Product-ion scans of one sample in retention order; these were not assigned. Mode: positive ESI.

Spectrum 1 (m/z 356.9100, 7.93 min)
90.0553: 2
90.9768: 100
220.9349: 77
288.9217: 27

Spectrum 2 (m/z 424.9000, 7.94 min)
80.9480: 3
90.9767: 100
101.0598: 14
220.9347: 78
221.9377: 4
262.1296: 4
288.9218: 48
356.3702: 3
389.8316: 3

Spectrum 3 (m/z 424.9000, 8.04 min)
80.9482: 4
90.9767: 100
97.0932: 3
128.0213: 3
220.9347: 84
288.9221: 48

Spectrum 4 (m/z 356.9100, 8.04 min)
90.9768: 100
154.8463: 2
220.9348: 82
221.9390: 4
228.1408: 2
288.9215: 27

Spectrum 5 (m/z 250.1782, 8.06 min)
83.9863: 7
91.9257: 7
98.9841: 8
121.0284: 9
149.0596: 56
185.9266: 8
201.8920: 8
203.9381: 24
205.1229: 74
208.9446: 14
213.0260: 8
226.9546: 32
233.1177: 63
250.1788: 100

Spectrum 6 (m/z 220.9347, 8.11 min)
90.9767: 100
91.0542: 12
119.0492: 29
135.0439: 12
163.0391: 24
163.0751: 6
174.9848: 11
178.1225: 38
198.0004: 6

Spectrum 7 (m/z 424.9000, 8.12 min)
80.9479: 4
90.9768: 100
220.9347: 89
288.9219: 51

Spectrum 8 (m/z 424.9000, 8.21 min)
80.9482: 4
90.9768: 100
102.9864: 3
112.0278: 3
176.0778: 3
220.9347: 89
288.9218: 53

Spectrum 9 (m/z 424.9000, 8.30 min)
90.9767: 100
145.0723: 3
220.9347: 80
284.0777: 4
288.9221: 42
341.0442: 3

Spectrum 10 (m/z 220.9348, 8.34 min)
90.9767: 100
91.0542: 12
119.0494: 43
135.0438: 10
163.0391: 27
163.0755: 8
174.9848: 12
178.1227: 40
198.0013: 6

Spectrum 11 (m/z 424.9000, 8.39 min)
90.9767: 100
91.9251: 3
182.9718: 3
220.9346: 88
288.9216: 47

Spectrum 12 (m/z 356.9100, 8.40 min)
76.8816: 2
90.9768: 100
220.9348: 64
274.9190: 2
288.9211: 24

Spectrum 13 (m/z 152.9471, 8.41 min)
89.0020: 98
89.0130: 97
98.0180: 100
102.0219: 72
111.0442: 75
111.0804: 28
112.0509: 30
112.0754: 22
117.9595: 21
125.0596: 42
127.0502: 38
130.0168: 86
136.0401: 21
136.0874: 36

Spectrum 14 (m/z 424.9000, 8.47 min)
90.9767: 100
220.9349: 75
288.9212: 43
289.9265: 5

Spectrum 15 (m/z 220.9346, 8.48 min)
84.9599: 2
90.9767: 100
91.0542: 14
119.0493: 42
135.0440: 15
163.0393: 25
163.0754: 9
174.9851: 13
178.1227: 39
198.0010: 6

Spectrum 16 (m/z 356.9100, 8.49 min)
90.9766: 100
91.9800: 3
220.9344: 86
221.9384: 3
288.9213: 36
293.1227: 2

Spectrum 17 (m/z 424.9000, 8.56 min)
78.0362: 4
90.9766: 100
220.9345: 93
277.2036: 4
288.9217: 53

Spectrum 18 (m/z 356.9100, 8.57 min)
90.9767: 100
139.9808: 2
220.9348: 70
288.9212: 27
334.0345: 2
339.2286: 2

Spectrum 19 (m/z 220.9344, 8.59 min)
90.9767: 100
91.0544: 8
119.0492: 29
135.0440: 7
163.0390: 19
163.0752: 5
174.9853: 11
178.1226: 34
198.0011: 3

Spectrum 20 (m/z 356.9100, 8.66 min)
90.9767: 100
96.0101: 2
184.0639: 2
220.9348: 81
251.0314: 3
276.9569: 3
288.9218: 33
289.9298: 2
334.9018: 2
339.2274: 5
343.1799: 2

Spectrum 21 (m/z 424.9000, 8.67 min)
90.9768: 100
111.8714: 3
220.9350: 83
288.9218: 52

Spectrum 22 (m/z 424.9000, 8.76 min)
85.9876: 3
90.9767: 100
99.9837: 3
100.9561: 3
163.0429: 3
181.7970: 4
190.0308: 4
205.7815: 3
220.9346: 85
221.9377: 5
288.9210: 47
336.3398: 4

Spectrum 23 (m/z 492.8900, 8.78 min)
90.9767: 81
103.9463: 4
134.0306: 5
156.0524: 4
202.0228: 4
212.7674: 6
220.9345: 66
269.9286: 5
288.9218: 100
339.9429: 5

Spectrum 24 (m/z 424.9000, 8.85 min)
90.9767: 100
150.8122: 3
220.9347: 91
282.2751: 3
288.9214: 53
294.8271: 3
302.2414: 3
381.9240: 4

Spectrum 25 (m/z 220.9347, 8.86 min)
90.9767: 100
91.0543: 10
119.0491: 35
135.0441: 10
163.0391: 19
163.0749: 8
174.9851: 9
178.1227: 30
198.0001: 3

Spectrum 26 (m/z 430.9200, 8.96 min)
90.9767: 100
133.0862: 3
156.8111: 4
158.9639: 69
226.9512: 77
271.9674: 4
327.3612: 4
372.3705: 4

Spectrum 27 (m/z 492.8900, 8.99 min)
90.9767: 72
202.7928: 5
220.9351: 65
221.9388: 6
288.9221: 100
299.9302: 5

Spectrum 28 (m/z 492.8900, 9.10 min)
90.9768: 61
220.9350: 80
249.0805: 5
258.8252: 5
288.9217: 100
436.2005: 5
464.7532: 5

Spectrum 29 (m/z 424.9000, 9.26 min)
90.9767: 100
95.9312: 3
220.9348: 80
278.9744: 3
288.9213: 43

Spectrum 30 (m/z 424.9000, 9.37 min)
90.9767: 100
220.9347: 74
221.9369: 5
288.9215: 49

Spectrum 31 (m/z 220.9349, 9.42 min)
79.9351: 3
90.9767: 100
91.0541: 13
119.0493: 43
135.0441: 12
161.0959: 5
163.0390: 37
163.0754: 18
174.9855: 4
175.1117: 3
178.1227: 37
206.7933: 3

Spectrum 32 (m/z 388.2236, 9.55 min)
89.0396: 4
94.9148: 5
132.0444: 100
150.0952: 4
184.8886: 43
223.9655: 5
225.9489: 5
251.0815: 24
252.8757: 19
297.1232: 74
298.1257: 8
300.6974: 5

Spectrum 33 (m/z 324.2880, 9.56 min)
87.0441: 18
100.6464: 2
101.6469: 2
209.1171: 4
324.2883: 100

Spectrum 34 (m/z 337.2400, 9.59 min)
80.9483: 22
131.0117: 21
135.0639: 18
184.8890: 29
296.1504: 100

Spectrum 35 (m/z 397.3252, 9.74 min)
84.0486: 4
90.9773: 4
133.0161: 3
145.0425: 3
379.3144: 100
380.3163: 36
397.3249: 31

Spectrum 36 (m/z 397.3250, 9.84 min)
145.0429: 5
148.0063: 2
379.3142: 100
380.3171: 48
382.9561: 3
397.3238: 35

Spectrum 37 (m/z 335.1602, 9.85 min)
74.9993: 3
77.9352: 2
90.9767: 16
124.9817: 3
158.9643: 6
207.9790: 3
213.1135: 6
226.9513: 3
245.1152: 3
335.1609: 100

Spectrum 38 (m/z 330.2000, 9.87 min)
83.0605: 4
90.9768: 20
95.8972: 3
98.9844: 32
124.0869: 83
125.0712: 5
148.0867: 17
150.9229: 4
153.0026: 3
153.0519: 5
165.1134: 55
166.0974: 20
171.0143: 25
207.1242: 100
208.1268: 14
220.9353: 5
230.1410: 4
271.1658: 4

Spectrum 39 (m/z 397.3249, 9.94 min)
145.0432: 4
146.9260: 2
276.9959: 2
297.1130: 2
357.1467: 18
379.3141: 100
380.3170: 39
397.3237: 28

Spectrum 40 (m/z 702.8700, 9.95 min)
89.0596: 3
90.9768: 34
145.9613: 2
158.9642: 37
226.9514: 100
294.9389: 3
362.9269: 18
430.9142: 4
432.2529: 3

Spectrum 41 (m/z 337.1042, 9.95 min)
83.0856: 1
90.9766: 1
115.1075: 1
133.9428: 1
149.1060: 1
184.8892: 4
272.7762: 1
296.1501: 6
337.1044: 100

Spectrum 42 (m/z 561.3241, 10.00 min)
78.8796: 2
81.9007: 1
112.0675: 2
165.0799: 2
220.9362: 3
277.9270: 2
357.1496: 2
457.2765: 8
515.3189: 14
516.3235: 3
561.3247: 100

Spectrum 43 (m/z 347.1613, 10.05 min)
85.0275: 5
90.9767: 22
126.9665: 4
340.1133: 4
347.1580: 100

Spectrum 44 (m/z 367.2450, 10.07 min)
90.9765: 2
149.8665: 1
162.9978: 2
184.0620: 1
195.0427: 1
367.2456: 100

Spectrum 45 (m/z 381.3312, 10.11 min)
87.0442: 16
106.0639: 1
113.0165: 2
129.0477: 19
131.0264: 2
145.0429: 20
147.0221: 1
184.8898: 1
347.2896: 1
363.3185: 6
364.3229: 1
365.2979: 5
381.3300: 100

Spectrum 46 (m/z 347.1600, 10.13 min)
90.9765: 15
149.1316: 4
307.0716: 4
347.1587: 100

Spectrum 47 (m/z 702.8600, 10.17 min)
90.9767: 35
158.9642: 47
199.8221: 2
226.9517: 100
244.7854: 2
294.9380: 3
362.9274: 17
495.4689: 2
645.1068: 2

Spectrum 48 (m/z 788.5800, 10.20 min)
85.0059: 5
87.0441: 10
90.9768: 6
97.0649: 13
115.0754: 100
117.0910: 49
120.0980: 7
158.9634: 7
181.1128: 6
204.9224: 5
205.8107: 6
224.1847: 6
233.1746: 6
740.1394: 6
766.3726: 6

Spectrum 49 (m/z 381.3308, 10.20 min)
87.0442: 18
113.0167: 1
129.0479: 16
131.0272: 1
145.0428: 22
146.0442: 1
203.1273: 1
254.1860: 1
347.2877: 1
363.3182: 9
364.3225: 2
365.2999: 5
366.2964: 1
381.3300: 100

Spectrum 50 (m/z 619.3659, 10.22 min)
165.1742: 1
295.8968: 2
515.3163: 6
531.3097: 2
573.3625: 14
574.3650: 6
619.3665: 100

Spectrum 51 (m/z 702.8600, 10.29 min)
90.9767: 39
158.9641: 48
226.9516: 100
227.9540: 6
294.9382: 4
362.9259: 17
430.9135: 3

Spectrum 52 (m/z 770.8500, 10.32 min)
90.9767: 40
91.9273: 3
158.9643: 52
226.9517: 100
227.9551: 4
294.9389: 4
339.8345: 2
362.9253: 17
430.9128: 12

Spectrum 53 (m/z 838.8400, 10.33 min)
90.9767: 27
158.9643: 49
226.9517: 100
227.9554: 2
294.9395: 3
305.9224: 2
362.9265: 18
430.9126: 16
545.4244: 2
777.2393: 3

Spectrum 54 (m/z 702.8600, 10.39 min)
90.9767: 41
158.9643: 46
226.9517: 100
227.9560: 5
294.9396: 2
362.9263: 21
430.9142: 5

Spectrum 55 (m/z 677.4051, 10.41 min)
89.0419: 1
96.9208: 2
99.9611: 2
112.8950: 2
116.0530: 11
158.9647: 2
172.1160: 19
200.9525: 12
204.0878: 9
320.8663: 2
336.9281: 3
458.6925: 2
574.3682: 2
631.4004: 19
632.4012: 3
651.7933: 2
677.4078: 100

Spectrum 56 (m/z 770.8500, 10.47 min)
90.9767: 36
158.9643: 45
226.9516: 100
294.9388: 5
362.9276: 22
430.9146: 12

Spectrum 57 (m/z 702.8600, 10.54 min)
90.9767: 39
158.9642: 51
226.9516: 100
227.9553: 4
294.9384: 6
362.9271: 22
430.9140: 7

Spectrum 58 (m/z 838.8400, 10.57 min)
90.9766: 27
158.9641: 47
226.9517: 100
227.9548: 2
294.9377: 5
362.9261: 30
363.9297: 2
430.9130: 19

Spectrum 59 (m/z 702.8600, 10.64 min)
90.9767: 44
158.9642: 60
226.9517: 100
227.9549: 3
294.9394: 5
362.9264: 22
430.9138: 6

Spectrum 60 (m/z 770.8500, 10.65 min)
87.0442: 5
90.9767: 36
158.9642: 52
226.9518: 100
227.9557: 2
294.9387: 6
362.9262: 23
430.9133: 9

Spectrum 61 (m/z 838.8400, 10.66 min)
90.9766: 23
158.9642: 42
226.9516: 100
227.9545: 4
294.9388: 7
362.9268: 26
430.9135: 17

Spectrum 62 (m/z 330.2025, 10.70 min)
83.0605: 11
98.9840: 2
124.0869: 59
125.0708: 2
125.0906: 5
148.0871: 13
165.1136: 62
166.0979: 21
166.1159: 6
171.0140: 15
207.1240: 100
208.1273: 15
239.1133: 6

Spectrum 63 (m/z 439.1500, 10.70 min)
87.0442: 36
90.9767: 7
357.1474: 17
371.1628: 100
372.1662: 28

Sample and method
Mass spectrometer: Q Exactive
Run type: blank
Method: positive mode
Title: Marine DOM Hawaii K-Bay Survey
